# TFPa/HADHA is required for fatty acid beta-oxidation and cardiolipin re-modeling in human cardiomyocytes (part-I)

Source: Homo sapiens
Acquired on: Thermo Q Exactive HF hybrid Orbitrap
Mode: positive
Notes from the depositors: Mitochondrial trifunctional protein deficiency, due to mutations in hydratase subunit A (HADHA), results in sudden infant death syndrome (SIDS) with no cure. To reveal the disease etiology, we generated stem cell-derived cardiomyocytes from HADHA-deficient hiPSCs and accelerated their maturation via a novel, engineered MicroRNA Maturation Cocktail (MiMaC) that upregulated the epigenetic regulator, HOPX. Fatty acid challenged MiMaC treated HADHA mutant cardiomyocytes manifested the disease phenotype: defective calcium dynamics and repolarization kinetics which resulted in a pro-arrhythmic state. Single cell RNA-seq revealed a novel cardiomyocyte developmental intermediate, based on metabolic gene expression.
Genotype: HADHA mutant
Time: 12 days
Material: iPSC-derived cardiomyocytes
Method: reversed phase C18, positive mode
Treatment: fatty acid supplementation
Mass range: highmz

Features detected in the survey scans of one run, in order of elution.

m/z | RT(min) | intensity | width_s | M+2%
1765.0361 | 4.32 | 1.5e5 | 8 | -
1393.0748 | 4.32 | 9.6e4 | 2 | 36
1761.0991 | 4.32 | 7.7e4 | 2 | 46
1778.0520 | 4.32 | 4.7e4 | 3 | -
1736.0222 | 4.32 | 4.6e4 | 2 | -
1639.0754 | 4.33 | 3.8e5 | 5 | 45
1836.0369 | 4.33 | 1.9e5 | 4 | 58
1680.0546 | 4.33 | 1.2e5 | 7 | 84
1596.0834 | 4.33 | 8.4e4 | 3 | 56
1812.5394 | 4.33 | 4.4e4 | 2 | -
1589.0635 | 4.33 | 6.4e5 | 3 | 48
1814.0521 | 4.33 | 5.1e5 | 4 | 59
1658.0727 | 4.33 | 9.9e4 | 3 | -
1814.5555 | 4.33 | 7.5e4 | 3 | -
1830.0179 | 4.33 | 7.4e4 | 3 | 77
1826.0470 | 4.33 | 6.3e4 | 3 | -
1789.5563 | 4.33 | 6.2e4 | 2 | -
1800.5452 | 4.33 | 5.7e4 | 3 | 78
1372.2860 | 4.33 | 5.4e4 | 2 | -
1801.0469 | 4.33 | 5.3e4 | 2 | 88
1743.0597 | 4.34 | 6.7e5 | 4 | -
1692.0344 | 4.34 | 1.4e5 | 4 | -
1808.0393 | 4.34 | 1.2e5 | 3 | -
1574.1033 | 4.34 | 9.9e4 | 3 | -
1669.0527 | 4.35 | 5.6e5 | 3 | 61
1730.0721 | 4.35 | 3.1e5 | 3 | 58
1527.0623 | 4.35 | 3.1e5 | 4 | -
1503.0630 | 4.35 | 2.3e5 | 4 | 49
1608.0544 | 4.35 | 5.0e4 | 4 | -
1209.7464 | 4.36 | 7.3e5 | 3 | 29
1665.0968 | 4.36 | 6.5e5 | 3 | 56
1484.0677 | 4.36 | 6.0e5 | 8 | -
1603.0946 | 4.36 | 5.6e5 | 3 | 43
1579.0950 | 4.36 | 5.4e5 | 3 | 40
1434.0524 | 4.36 | 5.2e5 | 5 | 47
1638.0632 | 4.36 | 3.9e5 | 4 | -
1796.0921 | 4.36 | 3.1e5 | 4 | -
1619.0347 | 4.36 | 2.7e5 | 3 | 62
1706.0719 | 4.36 | 2.6e5 | 4 | -
1684.0908 | 4.36 | 2.1e5 | 3 | 62
1577.0760 | 4.36 | 1.8e5 | 5 | -
1737.1064 | 4.36 | 1.6e5 | 3 | 65
1244.7843 | 4.36 | 1.4e5 | 4 | 32
1565.0607 | 4.36 | 1.4e5 | 3 | -
1419.0892 | 4.36 | 1.3e5 | 3 | -
1332.9802 | 4.36 | 1.2e5 | 4 | -
1629.1130 | 4.36 | 1.0e5 | 3 | -
1818.0801 | 4.36 | 1.0e5 | 4 | 48
1469.1058 | 4.36 | 6.9e4 | 2 | -
1725.1122 | 4.36 | 6.4e4 | 2 | -
1489.1079 | 4.36 | 6.1e4 | 2 | -
1628.0970 | 4.36 | 6.0e4 | 4 | -
1753.0526 | 4.36 | 5.8e4 | 4 | -
1701.1191 | 4.36 | 5.7e4 | 2 | -
1446.0541 | 4.36 | 4.7e4 | 2 | -
1569.0199 | 4.36 | 4.6e4 | 5 | -
1675.0881 | 4.36 | 4.5e4 | 4 | -
1242.8011 | 4.36 | 4.5e4 | 4 | -
1653.1150 | 4.36 | 9.7e4 | 2 | -
1715.1168 | 4.36 | 7.3e4 | 3 | -
1384.0148 | 4.36 | 7.0e4 | 3 | -
1272.8144 | 4.37 | 5.6e4 | 3 | -
1610.1216 | 4.38 | 4.9e5 | 3 | -
1637.0586 | 4.38 | 4.5e5 | 4 | -
1687.0802 | 4.38 | 2.9e5 | 5 | 55
1575.0608 | 4.38 | 2.1e5 | 3 | -
1552.0659 | 4.38 | 2.0e5 | 5 | -
1625.0774 | 4.38 | 1.4e5 | 5 | -
1584.1028 | 4.38 | 9.8e4 | 3 | -
1752.0531 | 4.38 | 8.4e4 | 3 | -
1698.0647 | 4.38 | 6.2e4 | 5 | -
1294.7759 | 4.38 | 6.2e4 | 3 | -
1754.0579 | 4.38 | 6.2e4 | 5 | -
1634.0662 | 4.38 | 5.9e4 | 3 | -
1212.7575 | 4.38 | 5.3e4 | 4 | -
1232.7707 | 4.38 | 5.2e4 | 9 | -
1713.0202 | 4.38 | 5.1e4 | 5 | -
1659.0447 | 4.38 | 1.7e5 | 3 | -
1588.0347 | 4.38 | 6.0e4 | 3 | -
1728.0482 | 4.39 | 7.2e4 | 5 | -
1265.7108 | 4.39 | 2.1e5 | 3 | 31
1659.5399 | 4.39 | 5.2e4 | 3 | -
1253.7499 | 4.39 | 3.0e5 | 4 | 11
1660.0438 | 4.39 | 1.8e5 | 4 | -
1747.0937 | 4.39 | 1.6e5 | 7 | -
1769.0815 | 4.39 | 1.6e5 | 3 | -
1645.0553 | 4.39 | 1.6e5 | 10 | 68
1696.0737 | 4.39 | 1.5e5 | 5 | -
1668.0276 | 4.39 | 1.0e5 | 4 | -
1790.0506 | 4.39 | 1.0e5 | 2 | -
1307.6968 | 4.39 | 9.4e4 | 2 | 64
1609.0369 | 4.39 | 7.5e4 | 3 | -
1979.2755 | 4.39 | 7.4e4 | 2 | 63
1593.0805 | 4.39 | 7.0e4 | 3 | -
1812.0364 | 4.39 | 6.8e4 | 3 | -
1739.0151 | 4.39 | 6.8e4 | 2 | -
1705.0453 | 4.39 | 6.5e4 | 3 | -
1689.9990 | 4.39 | 6.1e4 | 2 | -
1788.0283 | 4.39 | 5.9e4 | 2 | -
1618.0214 | 4.39 | 5.6e4 | 2 | -
1624.5419 | 4.39 | 5.3e4 | 1 | -
1226.8046 | 4.39 | 4.9e4 | 2 | -
1413.5377 | 4.39 | 4.4e4 | 4 | -
1435.5485 | 4.39 | 4.4e4 | 4 | -
1346.9526 | 4.40 | 7.7e4 | 1 | -
1715.0159 | 4.40 | 6.3e4 | 2 | -
1647.5448 | 4.40 | 4.4e4 | 4 | -
1661.5493 | 4.40 | 6.0e4 | 7 | 49
1641.0926 | 4.40 | 1.9e5 | 3 | 28
1710.0561 | 4.40 | 6.7e4 | 2 | -
1592.0885 | 4.41 | 1.4e5 | 2 | -
1648.0615 | 4.41 | 8.4e4 | 6 | -
1716.0332 | 4.41 | 7.8e4 | 3 | -
1667.0121 | 4.41 | 7.6e4 | 4 | -
1226.8105 | 4.41 | 7.0e4 | 2 | -
1736.9945 | 4.41 | 4.3e4 | 3 | -
1663.0808 | 4.41 | 2.3e5 | 4 | -
1613.0474 | 4.41 | 2.3e5 | 4 | -
1635.0429 | 4.41 | 1.8e5 | 4 | -
1672.0720 | 4.41 | 1.5e5 | 3 | -
1685.0671 | 4.41 | 1.4e5 | 7 | -
1540.0589 | 4.41 | 1.2e5 | 3 | -
1596.0446 | 4.41 | 9.0e4 | 6 | -
1723.0819 | 4.41 | 7.5e4 | 3 | -
1506.0500 | 4.41 | 7.0e4 | 5 | -
1643.0201 | 4.41 | 7.0e4 | 9 | -
1362.0041 | 4.41 | 6.1e4 | 4 | -
1564.0177 | 4.41 | 5.8e4 | 3 | -
1515.0167 | 4.41 | 5.6e4 | 2 | -
1493.0392 | 4.41 | 5.5e4 | 5 | -
1632.0544 | 4.41 | 5.3e4 | 2 | -
1682.0534 | 4.41 | 5.2e4 | 2 | -
1660.5483 | 4.41 | 4.8e4 | 3 | -
1608.0054 | 4.41 | 4.5e4 | 2 | -
1573.0422 | 4.42 | 1.1e5 | 8 | -
1414.0382 | 4.42 | 4.6e4 | 3 | -
1649.5477 | 4.42 | 4.5e4 | 8 | -
1744.0601 | 4.42 | 5.5e4 | 1 | -
1681.0448 | 4.42 | 5.5e4 | 7 | -
1612.0165 | 4.43 | 7.0e4 | 3 | -
1609.0097 | 4.43 | 5.6e4 | 2 | -
1456.0328 | 4.43 | 4.9e4 | 3 | -
1618.0830 | 4.43 | 4.5e4 | 1 | -
1488.0943 | 4.43 | 5.4e5 | 5 | -
1473.0841 | 4.43 | 1.8e5 | 4 | -
1483.0490 | 4.43 | 1.8e5 | 4 | -
1564.1139 | 4.43 | 1.6e5 | 1 | -
1422.0555 | 4.43 | 1.3e5 | 2 | 53
1574.0492 | 4.43 | 1.2e5 | 7 | -
1541.0595 | 4.43 | 1.2e5 | 5 | -
1595.0351 | 4.43 | 8.4e4 | 6 | -
1448.0707 | 4.43 | 7.9e4 | 3 | -
1584.0052 | 4.43 | 6.0e4 | 3 | -
1545.0067 | 4.43 | 5.1e4 | 3 | -
1591.5547 | 4.43 | 4.9e4 | 1 | -
1501.0307 | 4.43 | 4.9e4 | 2 | -
1523.0173 | 4.43 | 4.5e4 | 3 | -
1433.1053 | 4.43 | 4.4e4 | 3 | -
1606.0041 | 4.43 | 4.4e4 | 3 | -
1569.0287 | 4.43 | 4.4e4 | 1 | -
1219.7255 | 4.43 | 1.3e5 | 3 | 39
1507.0519 | 4.43 | 6.3e4 | 5 | -
1633.0268 | 4.44 | 5.5e4 | 3 | -
1533.0723 | 4.44 | 3.7e5 | 6 | -
1449.1013 | 4.44 | 3.6e5 | 2 | 40
1471.0858 | 4.44 | 2.2e5 | 3 | -
1482.0513 | 4.44 | 2.0e5 | 4 | -
1489.0988 | 4.44 | 1.8e5 | 5 | -
1542.0688 | 4.44 | 8.4e4 | 8 | -
1611.0065 | 4.44 | 6.6e4 | 3 | -
1572.0300 | 4.44 | 6.0e4 | 7 | -
1594.0294 | 4.44 | 5.9e4 | 4 | -
1651.9962 | 4.44 | 4.3e4 | 3 | -
1584.0864 | 4.45 | 1.4e5 | 5 | -
1547.1033 | 4.45 | 7.9e4 | 1 | -
1524.0194 | 4.45 | 6.5e4 | 4 | -
1445.0706 | 4.45 | 5.3e4 | 3 | -
1438.1318 | 4.46 | 5.7e4 | 2 | -
1621.5464 | 4.46 | 5.1e4 | 6 | -
1499.1166 | 4.46 | 3.8e5 | 3 | 36
1532.0682 | 4.46 | 3.8e5 | 6 | -
1508.0685 | 4.46 | 2.6e5 | 5 | -
1475.1175 | 4.46 | 2.3e5 | 3 | 44
1521.1023 | 4.46 | 2.2e5 | 3 | 45
1497.1022 | 4.46 | 1.6e5 | 3 | -
1540.1020 | 4.46 | 1.5e5 | 4 | -
1549.1152 | 4.46 | 9.9e4 | 2 | -
1558.5803 | 4.46 | 5.9e4 | 2 | -
1583.5578 | 4.46 | 5.1e4 | 3 | -
1993.8340 | 4.46 | 5.0e4 | 3 | -
1630.0128 | 4.46 | 4.8e4 | 7 | -
1703.0333 | 4.46 | 4.4e4 | 2 | -
1275.7560 | 4.46 | 6.8e5 | 4 | 32
1582.0881 | 4.46 | 2.8e5 | 7 | -
1619.0513 | 4.46 | 9.9e4 | 4 | -
1470.0906 | 4.46 | 7.2e4 | 2 | -
1205.3152 | 4.46 | 6.9e4 | 2 | -
1547.5836 | 4.46 | 6.6e4 | 3 | -
1658.0346 | 4.46 | 6.5e4 | 7 | -
1539.5031 | 4.46 | 6.4e4 | 2 | -
